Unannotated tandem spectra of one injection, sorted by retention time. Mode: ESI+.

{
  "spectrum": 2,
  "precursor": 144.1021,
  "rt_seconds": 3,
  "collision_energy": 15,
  "mz": [105.0781, 105.9334, 112.0014, 115.0037, 128.1705, 136.1211, 139.1803, 144.0982, 144.1038],
  "RelativeIntensity": [28, 22, 24, 20, 26, 17, 24, 100, 57]
}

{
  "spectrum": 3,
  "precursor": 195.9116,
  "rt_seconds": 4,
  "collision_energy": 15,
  "mz": [115.1340, 118.9198, 120.9488, 136.9334, 138.9603, 140.9179, 141.1344, 156.9731, 168.0032],
  "RelativeIntensity": [66, 84, 22, 100, 27, 31, 42, 25, 53]
}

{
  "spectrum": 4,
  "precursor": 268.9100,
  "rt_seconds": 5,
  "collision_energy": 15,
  "mz": [120.9524, 132.8993, 132.9057, 149.9056, 156.8849, 166.9312, 166.9393, 167.9133, 182.9344, 185.8856, 188.8774, 188.9043, 192.8733, 192.9134, 194.9038, 204.8399, 210.8802, 210.9927, 212.8822, 230.8816, 239.0206, 253.1317],
  "RelativeIntensity": [23, 16, 37, 60, 22, 21, 23, 27, 18, 18, 19, 21, 24, 43, 15, 14, 100, 21, 32, 18, 21, 18]
}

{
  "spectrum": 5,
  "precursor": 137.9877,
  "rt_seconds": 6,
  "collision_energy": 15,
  "mz": [99.9937, 116.9728],
  "RelativeIntensity": [71, 100]
}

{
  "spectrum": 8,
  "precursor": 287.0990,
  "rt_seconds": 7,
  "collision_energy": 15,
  "mz": [115.9609, 116.0598, 144.8692, 157.8690, 166.9354, 172.8592, 191.9286, 192.8684, 203.8826, 209.8742, 210.8762, 211.8710, 212.8759, 227.8875, 228.8772, 229.8738, 242.9132, 245.8929, 246.2319, 250.8973, 252.8926, 258.0366],
  "RelativeIntensity": [5, 6, 5, 13, 7, 5, 5, 18, 7, 100, 16, 7, 8, 20, 8, 18, 6, 16, 6, 8, 5, 7]
}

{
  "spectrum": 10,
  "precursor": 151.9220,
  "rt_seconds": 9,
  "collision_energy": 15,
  "mz": [144.8195],
  "RelativeIntensity": [100]
}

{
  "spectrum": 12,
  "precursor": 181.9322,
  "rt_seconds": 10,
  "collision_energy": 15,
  "mz": [101.9258, 115.0912, 124.8959, 143.1533, 156.1015, 171.0077],
  "RelativeIntensity": [100, 67, 61, 49, 46, 87]
}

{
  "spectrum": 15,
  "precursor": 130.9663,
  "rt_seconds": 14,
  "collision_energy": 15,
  "mz": [130.4044],
  "RelativeIntensity": [100]
}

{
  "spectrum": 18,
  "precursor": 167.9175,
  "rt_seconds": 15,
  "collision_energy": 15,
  "mz": [113.3993, 139.6167, 144.6556, 163.0256],
  "RelativeIntensity": [34, 71, 50, 100]
}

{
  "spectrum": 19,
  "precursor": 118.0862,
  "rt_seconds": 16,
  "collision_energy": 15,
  "mz": [118.0888],
  "RelativeIntensity": [100]
}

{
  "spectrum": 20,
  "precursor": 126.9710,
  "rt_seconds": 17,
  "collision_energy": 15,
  "mz": [112.9551],
  "RelativeIntensity": [100]
}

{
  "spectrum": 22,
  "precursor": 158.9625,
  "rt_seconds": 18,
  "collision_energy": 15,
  "mz": [102.0555, 106.0920, 114.9550, 117.0674, 129.9072, 139.0437, 145.1805],
  "RelativeIntensity": [47, 66, 45, 100, 32, 50, 68]
}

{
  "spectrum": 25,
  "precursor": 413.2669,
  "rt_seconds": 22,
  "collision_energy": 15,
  "mz": [151.1216, 184.0991, 235.8546, 241.2174, 263.8161, 266.2950, 279.7874, 284.8057, 286.7887, 291.8250, 291.8314, 293.8253, 297.7946, 301.0735, 305.8516, 311.8278, 338.7709, 339.3196, 366.9672, 379.7353, 387.8030, 394.7548],
  "RelativeIntensity": [57, 76, 64, 86, 69, 88, 62, 64, 50, 69, 67, 76, 50, 86, 100, 57, 55, 74, 74, 60, 67, 71]
}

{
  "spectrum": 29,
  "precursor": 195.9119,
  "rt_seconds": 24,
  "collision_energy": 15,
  "mz": [104.9599, 107.0475, 117.0919, 118.9220, 120.9515, 138.9509, 159.9751],
  "RelativeIntensity": [28, 29, 26, 51, 100, 49, 30]
}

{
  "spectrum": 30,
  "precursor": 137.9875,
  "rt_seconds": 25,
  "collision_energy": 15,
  "mz": [128.2594],
  "RelativeIntensity": [100]
}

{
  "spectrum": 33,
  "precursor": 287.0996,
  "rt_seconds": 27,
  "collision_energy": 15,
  "mz": [111.8919, 118.9191, 141.0498, 144.1033, 149.9091, 150.9148, 151.0475, 171.8636, 174.9459, 181.1599, 191.8870, 192.8696, 207.8803, 209.8731, 210.8775, 212.8679, 214.0500, 214.1852, 214.8405, 227.8858, 230.8790, 250.9032],
  "RelativeIntensity": [12, 6, 8, 18, 7, 6, 9, 7, 6, 10, 14, 14, 7, 100, 6, 9, 8, 6, 6, 41, 6, 23]
}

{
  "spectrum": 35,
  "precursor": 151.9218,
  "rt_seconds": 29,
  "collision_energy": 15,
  "mz": [113.9644],
  "RelativeIntensity": [100]
}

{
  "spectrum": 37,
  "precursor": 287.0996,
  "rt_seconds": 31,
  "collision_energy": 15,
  "mz": [111.8923, 113.9261, 118.9180, 137.8208, 139.9393, 140.9160, 156.0427, 171.9054, 172.8609, 177.8927, 178.8807, 182.8762, 189.8832, 198.9068, 209.8714, 211.8789, 227.1310, 227.8831, 236.8540, 251.8939, 258.8979, 266.9778],
  "RelativeIntensity": [10, 9, 12, 12, 8, 10, 8, 12, 17, 12, 11, 9, 9, 18, 100, 10, 22, 35, 11, 15, 13, 9]
}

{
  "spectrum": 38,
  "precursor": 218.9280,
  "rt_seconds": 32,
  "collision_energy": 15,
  "mz": [108.9633, 111.8912, 112.8989, 114.9145, 118.9217, 123.0809, 128.9286, 133.9114, 140.1734, 140.9104, 146.9705, 150.9467, 154.9362, 158.8592, 158.9238, 159.9105, 166.1127, 169.9048, 176.9082, 182.9649, 184.9599, 200.9030],
  "RelativeIntensity": [100, 31, 18, 30, 44, 38, 15, 40, 15, 35, 25, 23, 17, 17, 44, 15, 15, 26, 15, 56, 23, 17]
}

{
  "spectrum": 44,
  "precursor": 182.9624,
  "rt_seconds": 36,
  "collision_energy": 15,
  "mz": [102.0356, 102.0691, 112.9214, 118.1029, 135.0422, 140.9167, 142.9514, 144.9873, 155.0457, 158.9301, 164.2112],
  "RelativeIntensity": [37, 23, 75, 100, 28, 27, 30, 47, 31, 34, 23]
}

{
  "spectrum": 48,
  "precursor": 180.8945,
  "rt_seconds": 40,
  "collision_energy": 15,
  "mz": [112.0873, 115.0775, 123.0632],
  "RelativeIntensity": [100, 93, 68]
}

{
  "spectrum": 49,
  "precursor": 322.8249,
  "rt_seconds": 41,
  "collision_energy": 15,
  "mz": [116.8923, 116.9892, 128.0703, 131.9871, 132.0028, 164.9185, 164.9234, 164.9300, 180.7837, 180.8925, 180.9038, 193.0061, 196.8766, 198.8761, 205.0678, 212.8560, 216.9364, 238.9887, 242.0099, 260.8707, 289.0115, 308.1182],
  "RelativeIntensity": [29, 40, 34, 42, 39, 36, 42, 22, 25, 29, 100, 22, 96, 40, 26, 21, 25, 53, 47, 30, 21, 53]
}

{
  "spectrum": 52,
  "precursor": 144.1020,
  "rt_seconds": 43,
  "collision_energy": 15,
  "mz": [102.0546, 144.1021],
  "RelativeIntensity": [3, 100]
}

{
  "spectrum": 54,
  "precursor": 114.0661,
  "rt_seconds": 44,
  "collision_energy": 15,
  "mz": [114.0657, 114.1768, 114.2246, 114.3355],
  "RelativeIntensity": [100, 12, 7, 10]
}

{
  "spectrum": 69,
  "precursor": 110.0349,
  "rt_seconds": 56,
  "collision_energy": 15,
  "mz": [110.0324],
  "RelativeIntensity": [100]
}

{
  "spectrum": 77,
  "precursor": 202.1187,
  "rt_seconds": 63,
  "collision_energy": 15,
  "mz": [100.0758, 102.9444, 113.9875, 114.9680, 119.8790, 124.0774, 124.8953, 124.9937, 125.0717, 138.9173, 139.9677, 142.0999, 158.0972, 158.1257, 161.2036, 166.9733, 172.0344, 173.0569, 181.9121, 185.0728, 195.7969, 198.1400],
  "RelativeIntensity": [50, 62, 100, 62, 51, 87, 64, 55, 76, 47, 58, 69, 55, 69, 47, 47, 64, 49, 49, 47, 49, 64]
}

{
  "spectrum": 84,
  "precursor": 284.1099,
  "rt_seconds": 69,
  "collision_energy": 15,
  "mz": [112.0502, 131.0725, 133.0392, 134.0612, 136.9290, 140.0014, 144.1002, 150.0651, 151.1274, 151.9798, 157.9734, 162.0901, 166.0325, 168.0824, 180.1127, 186.0912, 194.0160, 194.0456, 201.0054, 204.8159, 229.1058, 284.1084],
  "RelativeIntensity": [81, 12, 10, 9, 15, 10, 17, 13, 9, 9, 12, 10, 15, 12, 18, 13, 10, 10, 11, 9, 16, 100]
}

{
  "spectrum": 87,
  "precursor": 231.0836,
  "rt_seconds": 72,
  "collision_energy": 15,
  "mz": [100.0766, 102.9303, 107.0741, 110.0725, 110.9729, 115.8550, 116.0583, 128.9637, 137.0633, 137.1074, 143.0880, 143.0926, 149.1132, 161.0234, 184.0914, 186.0405, 189.0714, 203.0699, 213.2427, 216.1254, 225.8252, 231.0834],
  "RelativeIntensity": [26, 28, 38, 46, 27, 26, 27, 27, 53, 31, 29, 31, 28, 32, 37, 45, 32, 27, 31, 31, 28, 100]
}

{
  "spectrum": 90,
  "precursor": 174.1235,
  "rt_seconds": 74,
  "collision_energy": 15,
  "mz": [104.0259, 104.0500, 106.0661, 108.0039, 108.0453, 114.9581, 117.0560, 118.9211, 119.0668, 131.0465, 132.0460, 132.0801, 133.0467, 135.0550, 174.1251],
  "RelativeIntensity": [40, 42, 55, 35, 47, 53, 34, 66, 44, 51, 100, 85, 87, 55, 43]
}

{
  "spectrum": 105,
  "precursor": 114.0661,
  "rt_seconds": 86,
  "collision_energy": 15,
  "mz": [114.0670],
  "RelativeIntensity": [100]
}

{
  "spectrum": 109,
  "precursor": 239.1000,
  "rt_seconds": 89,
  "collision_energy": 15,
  "mz": [107.0618, 121.0089, 124.0873, 128.1063, 133.9883, 137.9865, 144.0442, 144.1036, 145.9667, 147.0948, 148.0779, 151.0821, 152.0877, 168.1016, 177.0533, 179.0310, 181.9148, 184.0994, 196.0984, 204.1023, 217.9854, 239.1000],
  "RelativeIntensity": [17, 9, 12, 10, 9, 11, 26, 10, 10, 10, 11, 13, 10, 16, 10, 10, 9, 10, 100, 10, 9, 9]
}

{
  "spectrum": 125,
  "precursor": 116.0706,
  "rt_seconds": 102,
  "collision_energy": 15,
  "mz": [103.0537],
  "RelativeIntensity": [100]
}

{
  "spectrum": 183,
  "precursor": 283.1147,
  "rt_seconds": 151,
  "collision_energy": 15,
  "mz": [118.0640, 119.0492, 121.0293, 126.1273, 130.0661, 143.0032, 147.0117, 156.0131, 156.0791, 157.0641, 165.0234, 166.9986, 174.0211, 181.0621, 194.0555, 208.9886, 213.0099, 226.0889, 237.1011, 237.1212, 238.1064, 283.1142],
  "RelativeIntensity": [6, 5, 4, 5, 5, 4, 5, 5, 5, 4, 4, 5, 4, 5, 4, 4, 5, 6, 6, 4, 10, 100]
}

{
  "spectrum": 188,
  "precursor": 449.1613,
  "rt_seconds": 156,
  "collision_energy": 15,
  "mz": [153.0220, 170.9935, 241.0760, 242.0764, 247.0918, 273.1302, 273.1667, 274.1682, 274.1750, 275.0861, 275.1608, 275.1669, 276.0938, 277.1424, 277.1768],
  "RelativeIntensity": [10, 4, 18, 4, 12, 5, 100, 8, 6, 6, 11, 10, 5, 14, 9]
}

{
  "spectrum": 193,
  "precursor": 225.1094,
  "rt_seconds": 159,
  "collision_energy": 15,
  "mz": [106.1269, 120.0819, 121.0738, 127.0535, 129.0701, 130.0678, 135.0939, 137.1049, 151.0732, 151.1216, 153.0721, 154.0620, 154.0693, 161.1097, 166.9838, 167.0684, 168.0796, 173.0601, 179.1133, 180.0117, 186.9920, 194.9781],
  "RelativeIntensity": [69, 55, 61, 54, 62, 52, 92, 100, 38, 89, 48, 54, 37, 48, 60, 63, 56, 43, 45, 44, 44, 37]
}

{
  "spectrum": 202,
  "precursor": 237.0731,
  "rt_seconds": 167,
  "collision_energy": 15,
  "mz": [106.0748, 110.8422, 111.0045, 121.0327, 124.9953, 131.0880, 132.9980, 133.0782, 135.0641, 144.0188, 145.0627, 146.9890, 148.0822, 149.0708, 150.0616, 165.0868, 167.9144, 177.0511, 178.0519, 204.0121, 210.0845, 237.0732],
  "RelativeIntensity": [32, 22, 25, 43, 23, 21, 30, 20, 39, 28, 21, 20, 23, 21, 21, 20, 21, 28, 32, 28, 22, 100]
}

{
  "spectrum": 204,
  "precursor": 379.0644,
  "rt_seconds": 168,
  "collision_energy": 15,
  "mz": [107.0480, 120.0832, 131.0467, 139.0370, 145.0639, 146.0579, 147.0452, 159.0414, 163.0740, 175.0355, 192.0385, 203.0343, 203.2488, 204.0381, 205.0853, 207.0639, 207.0706, 207.0957, 239.9529, 271.1707, 309.1314, 345.1711],
  "RelativeIntensity": [5, 9, 9, 12, 6, 5, 17, 8, 8, 5, 5, 100, 4, 20, 12, 23, 7, 8, 11, 6, 11, 5]
}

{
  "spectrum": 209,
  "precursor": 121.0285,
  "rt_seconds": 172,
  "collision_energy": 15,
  "mz": [114.1901, 121.0296],
  "RelativeIntensity": [21, 100]
}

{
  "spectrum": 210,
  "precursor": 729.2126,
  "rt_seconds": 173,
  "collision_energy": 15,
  "mz": [153.0299, 165.0195, 192.9773, 232.9819, 232.9879, 304.1149, 309.1283, 353.1359, 354.0306, 355.2268, 365.1735, 383.0967, 387.1630, 416.0686, 417.1082, 505.2349, 519.2133, 519.2252, 525.0654, 541.1998, 541.2150, 602.9207],
  "RelativeIntensity": [31, 20, 20, 100, 91, 21, 28, 22, 25, 20, 35, 20, 24, 25, 28, 40, 26, 22, 34, 40, 23, 28]
}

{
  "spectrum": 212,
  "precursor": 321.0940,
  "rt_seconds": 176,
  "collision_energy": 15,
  "mz": [109.0271, 129.0728, 137.0296, 151.0278, 161.9971, 164.0422, 168.0475, 173.1073, 177.0563, 177.9727, 177.9925, 181.0839, 199.0198, 199.0988, 212.0510, 216.1143, 228.9678, 229.1336, 235.0238, 301.7243, 306.1063, 321.0916],
  "RelativeIntensity": [40, 45, 47, 48, 58, 44, 41, 43, 54, 45, 70, 41, 100, 46, 83, 41, 38, 41, 75, 38, 47, 93]
}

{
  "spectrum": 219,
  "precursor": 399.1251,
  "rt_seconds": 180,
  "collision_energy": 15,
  "mz": [146.0390, 151.0768, 163.1089, 175.9922, 179.0496, 181.0865, 200.0373, 201.9707, 202.9791, 211.0370, 221.1010, 223.0617, 223.0957, 224.0555, 224.1017, 224.1275, 225.0800, 227.1249, 227.2828, 233.0488, 238.0803, 386.8395],
  "RelativeIntensity": [6, 6, 5, 5, 5, 6, 5, 5, 6, 6, 5, 9, 30, 6, 16, 7, 8, 100, 6, 5, 6, 9]
}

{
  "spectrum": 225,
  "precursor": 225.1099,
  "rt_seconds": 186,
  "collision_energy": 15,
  "mz": [107.0714, 111.0427, 115.0518, 120.9989, 122.0820, 124.1184, 127.0398, 129.0706, 132.9019, 134.0988, 145.0654, 146.0996, 153.0542, 154.0769, 155.0453, 157.0612, 162.8669, 169.0653, 172.0866, 173.0975, 197.0497, 225.1084],
  "RelativeIntensity": [68, 46, 46, 46, 57, 57, 43, 96, 64, 62, 94, 43, 50, 57, 42, 46, 47, 53, 72, 56, 47, 100]
}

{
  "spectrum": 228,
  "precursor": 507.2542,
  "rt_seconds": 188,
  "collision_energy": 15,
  "mz": [120.0803, 150.0713, 163.9898, 175.0798, 185.0420, 191.1160, 204.1070, 216.0645, 219.1337, 240.1027, 244.1013, 309.6626, 313.1201, 314.0829, 331.1129, 332.1038, 332.1480, 338.6865, 360.1733, 370.1514, 481.4155, 507.2540],
  "RelativeIntensity": [2, 1, 1, 2, 13, 2, 1, 2, 2, 2, 2, 3, 2, 1, 2, 2, 4, 2, 1, 1, 1, 100]
}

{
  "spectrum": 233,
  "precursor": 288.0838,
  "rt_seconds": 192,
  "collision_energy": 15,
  "mz": [105.0695, 127.0553, 128.0641, 129.0692, 131.0870, 132.0863, 133.1024, 145.1012, 147.0813, 159.0137, 168.0815, 170.0606, 186.0776, 189.0569, 191.0748, 209.0825, 215.1222, 217.0497, 220.0384, 229.8986, 241.1944, 278.9921],
  "RelativeIntensity": [58, 50, 52, 52, 80, 56, 53, 53, 45, 47, 40, 53, 41, 46, 100, 44, 42, 44, 43, 41, 79, 60]
}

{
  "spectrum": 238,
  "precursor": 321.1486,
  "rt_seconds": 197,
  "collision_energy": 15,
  "mz": [118.0637, 120.9957, 122.0714, 130.0662, 132.0827, 133.0506, 133.0903, 146.0598, 148.0762, 152.0458, 160.0730, 173.0777, 177.9933, 190.8720, 200.1065, 221.0824, 222.0935, 226.1028, 235.9435, 243.1309, 273.0803, 321.1478],
  "RelativeIntensity": [18, 10, 12, 12, 12, 36, 10, 36, 17, 19, 14, 18, 12, 10, 12, 12, 10, 23, 12, 10, 11, 100]
}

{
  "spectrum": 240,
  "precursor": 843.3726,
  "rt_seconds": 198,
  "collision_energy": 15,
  "mz": [164.0424, 225.1656, 307.1125, 319.0342, 319.0749, 344.8942, 375.1166, 485.9580, 591.7559, 630.9445, 722.8365, 731.3306, 751.9736, 757.7103, 771.9871, 790.6161, 832.8587, 836.3768, 838.4076, 838.6135, 840.3748, 843.3704],
  "RelativeIntensity": [14, 15, 24, 14, 14, 20, 14, 21, 21, 15, 15, 33, 20, 15, 27, 17, 17, 24, 16, 48, 14, 100]
}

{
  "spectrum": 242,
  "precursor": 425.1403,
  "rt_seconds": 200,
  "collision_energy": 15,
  "mz": [249.1088, 249.1438, 250.1096, 250.1149, 251.1242, 251.1609],
  "RelativeIntensity": [100, 12, 4, 6, 21, 5]
}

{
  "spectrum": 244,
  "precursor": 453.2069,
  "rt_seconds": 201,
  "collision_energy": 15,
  "mz": [126.9732, 131.0502, 159.9959, 217.0475, 251.9718, 255.0269, 277.1106, 277.1375, 277.1425, 277.1745, 278.1402, 278.1697, 278.1798, 279.1537, 287.1106, 313.0229, 338.0586, 349.1240, 384.0934, 422.1918, 426.3311, 453.2119],
  "RelativeIntensity": [29, 31, 25, 24, 24, 25, 48, 43, 100, 61, 28, 36, 51, 43, 23, 29, 29, 25, 25, 24, 33, 68]
}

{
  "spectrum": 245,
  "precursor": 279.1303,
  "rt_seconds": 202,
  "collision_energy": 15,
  "mz": [105.0696, 115.0074, 115.0567, 121.0907, 124.0759, 129.0681, 132.9072, 139.0515, 148.9697, 150.9718, 151.0484, 151.9242, 160.0741, 174.0591, 193.0561, 197.0631, 197.1281, 201.0467, 205.9685, 221.0168, 257.0115, 261.0903],
  "RelativeIntensity": [16, 13, 16, 10, 15, 18, 13, 10, 11, 21, 11, 13, 10, 10, 13, 9, 10, 100, 15, 13, 10, 10]
}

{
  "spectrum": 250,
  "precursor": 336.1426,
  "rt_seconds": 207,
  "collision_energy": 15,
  "mz": [110.9533, 117.0720, 121.0329, 121.9820, 151.0742, 162.2004, 172.1019, 174.0198, 175.0410, 176.0686, 193.0499, 195.0297, 196.1119, 199.0747, 221.0491, 232.0885, 268.9855, 269.2050, 276.0739, 291.1222, 299.1236, 319.1453],
  "RelativeIntensity": [52, 38, 37, 35, 40, 60, 58, 44, 42, 35, 100, 52, 44, 48, 58, 37, 35, 79, 37, 45, 40, 54]
}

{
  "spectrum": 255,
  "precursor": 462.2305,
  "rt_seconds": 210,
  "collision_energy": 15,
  "mz": [105.0708, 115.0540, 135.0437, 137.0582, 144.1007, 153.0200, 162.9860, 173.0675, 175.1145, 217.1509, 227.1249, 227.1328, 261.0554, 286.2039, 289.0696, 289.1036, 289.1418, 293.1050, 362.0278, 444.2153, 444.2268, 462.2316],
  "RelativeIntensity": [5, 4, 5, 5, 7, 4, 4, 4, 8, 6, 8, 6, 5, 14, 8, 9, 6, 5, 4, 5, 9, 100]
}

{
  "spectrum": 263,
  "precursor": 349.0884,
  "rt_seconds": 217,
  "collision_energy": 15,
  "mz": [100.0744, 109.9844, 115.0541, 131.0844, 137.0948, 143.0854, 145.1001, 157.0683, 165.0725, 166.9043, 175.0846, 180.0913, 181.0103, 199.0218, 217.1205, 217.1915, 224.1037, 232.8899, 248.1389, 277.1551, 286.7916, 346.6794],
  "RelativeIntensity": [58, 52, 51, 73, 46, 76, 60, 48, 78, 64, 46, 43, 75, 46, 56, 43, 56, 56, 95, 63, 54, 100]
}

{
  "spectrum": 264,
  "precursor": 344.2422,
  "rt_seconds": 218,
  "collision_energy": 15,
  "mz": [100.9699, 105.0709, 107.0851, 108.0871, 119.0852, 131.0847, 149.9769, 153.0683, 181.0467, 198.1372, 204.0661, 206.0353, 211.0285, 221.1109, 221.9848, 227.0389, 239.0250, 239.1081, 251.0637, 259.0000, 263.1605, 317.1530],
  "RelativeIntensity": [56, 62, 59, 85, 78, 81, 59, 63, 57, 56, 100, 58, 59, 69, 62, 66, 75, 59, 57, 75, 65, 56]
}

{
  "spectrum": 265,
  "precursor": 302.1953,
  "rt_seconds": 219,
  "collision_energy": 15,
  "mz": [105.0690, 120.9735, 121.0906, 123.0805, 128.0468, 128.0642, 131.0865, 143.0820, 144.0804, 145.0501, 162.0568, 163.0383, 169.0755, 180.0966, 201.0552, 201.0891, 210.8793, 229.0288, 229.1018, 237.0597, 298.7066, 302.1939],
  "RelativeIntensity": [89, 71, 76, 49, 45, 49, 45, 87, 49, 53, 49, 51, 52, 63, 48, 63, 49, 47, 69, 51, 45, 100]
}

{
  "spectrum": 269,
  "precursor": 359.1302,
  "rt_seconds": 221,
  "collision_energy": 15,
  "mz": [115.0565, 123.9729, 130.0642, 132.0569, 134.0755, 137.0564, 137.0610, 152.0773, 162.0973, 166.0879, 183.0992, 185.0657, 189.0538, 189.0889, 199.1110, 204.0205, 231.1024, 236.1096, 236.1324, 255.0993, 277.0575, 287.7877],
  "RelativeIntensity": [51, 41, 57, 39, 39, 56, 59, 55, 56, 100, 93, 62, 46, 76, 50, 53, 60, 48, 46, 69, 44, 40]
}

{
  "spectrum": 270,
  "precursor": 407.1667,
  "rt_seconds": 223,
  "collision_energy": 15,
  "mz": [145.1343, 159.0163, 175.0045, 199.1475, 215.0690, 216.9311, 221.1044, 223.0576, 231.0630, 231.0980, 232.0946, 233.1136, 234.1108, 237.0447, 239.0464, 250.0488, 254.3013, 297.0371, 303.1595, 323.0829, 324.9809, 391.1466],
  "RelativeIntensity": [17, 15, 16, 17, 22, 28, 17, 22, 28, 49, 38, 100, 17, 17, 18, 16, 18, 26, 24, 19, 16, 25]
}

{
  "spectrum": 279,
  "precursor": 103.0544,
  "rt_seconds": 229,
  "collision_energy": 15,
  "mz": [102.0467, 103.0547],
  "RelativeIntensity": [17, 100]
}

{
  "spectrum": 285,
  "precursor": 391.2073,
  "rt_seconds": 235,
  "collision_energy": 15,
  "mz": [104.9941, 109.0268, 129.0694, 137.0818, 174.0033, 177.0472, 177.0569, 182.0704, 188.9862, 191.0179, 201.0517, 219.0968, 235.1293, 239.0098, 245.0277, 259.0885, 260.0966, 277.0394, 289.1110, 311.0216, 312.0201, 356.1466],
  "RelativeIntensity": [26, 16, 36, 16, 29, 14, 27, 16, 23, 17, 17, 19, 17, 35, 15, 19, 22, 16, 22, 100, 30, 16]
}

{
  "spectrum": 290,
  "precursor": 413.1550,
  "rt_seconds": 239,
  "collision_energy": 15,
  "mz": [105.9570, 114.0671, 124.9868, 135.0620, 170.0597, 179.9455, 180.0038, 202.9787, 237.1091, 237.1462, 238.1133, 272.9550, 283.0077, 309.1975, 333.0124, 339.1160, 346.9558, 348.0184, 354.1026, 356.1824, 395.1415, 399.1374],
  "RelativeIntensity": [10, 9, 9, 17, 9, 11, 13, 9, 100, 29, 9, 14, 11, 13, 10, 11, 9, 11, 10, 9, 10, 12]
}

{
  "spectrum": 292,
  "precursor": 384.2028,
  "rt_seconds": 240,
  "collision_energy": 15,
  "mz": [112.9763, 135.0798, 135.1721, 136.8632, 149.0981, 151.1138, 163.1113, 166.0134, 181.0903, 204.9907, 209.1133, 210.1223, 211.1290, 221.1141, 279.9359, 303.0349, 304.7983, 327.1070, 351.4115, 377.3365, 381.6774, 384.2034],
  "RelativeIntensity": [19, 25, 16, 16, 60, 39, 63, 18, 17, 21, 100, 23, 23, 25, 18, 20, 19, 17, 22, 18, 17, 85]
}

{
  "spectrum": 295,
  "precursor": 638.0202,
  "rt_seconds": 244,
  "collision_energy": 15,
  "mz": [117.0662, 145.0610, 159.1125, 175.1189, 183.1482, 186.0869, 214.0828, 227.1120, 232.0929, 285.1554, 313.1486, 486.3015, 487.3051, 543.3169, 543.3293, 544.3227, 613.3689, 613.8679, 632.0110, 632.3421, 632.3527, 638.0198],
  "RelativeIntensity": [39, 76, 63, 64, 36, 37, 98, 33, 86, 74, 44, 42, 30, 54, 67, 34, 100, 56, 38, 34, 38, 33]
}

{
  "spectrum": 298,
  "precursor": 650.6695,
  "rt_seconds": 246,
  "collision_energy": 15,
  "mz": [275.1427, 410.0930, 427.8119, 431.1777, 439.9604, 458.6655, 484.5085, 586.7720, 588.0186, 620.6520, 620.9873, 625.0072, 626.6525, 629.9902, 632.6660, 635.9877, 636.3306, 637.3238, 640.6598, 640.9839, 644.6679, 650.6672],
  "RelativeIntensity": [17, 12, 16, 11, 12, 12, 13, 24, 11, 20, 30, 11, 21, 22, 11, 25, 39, 17, 17, 13, 36, 100]
}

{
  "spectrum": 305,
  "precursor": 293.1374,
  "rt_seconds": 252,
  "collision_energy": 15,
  "mz": [121.0258, 121.0648, 122.0947, 133.0652, 141.1040, 145.0775, 151.0439, 151.0485, 155.0807, 156.0235, 157.1025, 163.0796, 168.0797, 177.0920, 181.0674, 187.0113, 188.9698, 198.0818, 209.1047, 215.1032, 232.0834, 276.1198],
  "RelativeIntensity": [28, 36, 30, 28, 23, 23, 31, 100, 25, 22, 33, 40, 24, 40, 41, 23, 22, 27, 22, 28, 49, 37]
}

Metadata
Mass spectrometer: Waters SYNAPT G2-S
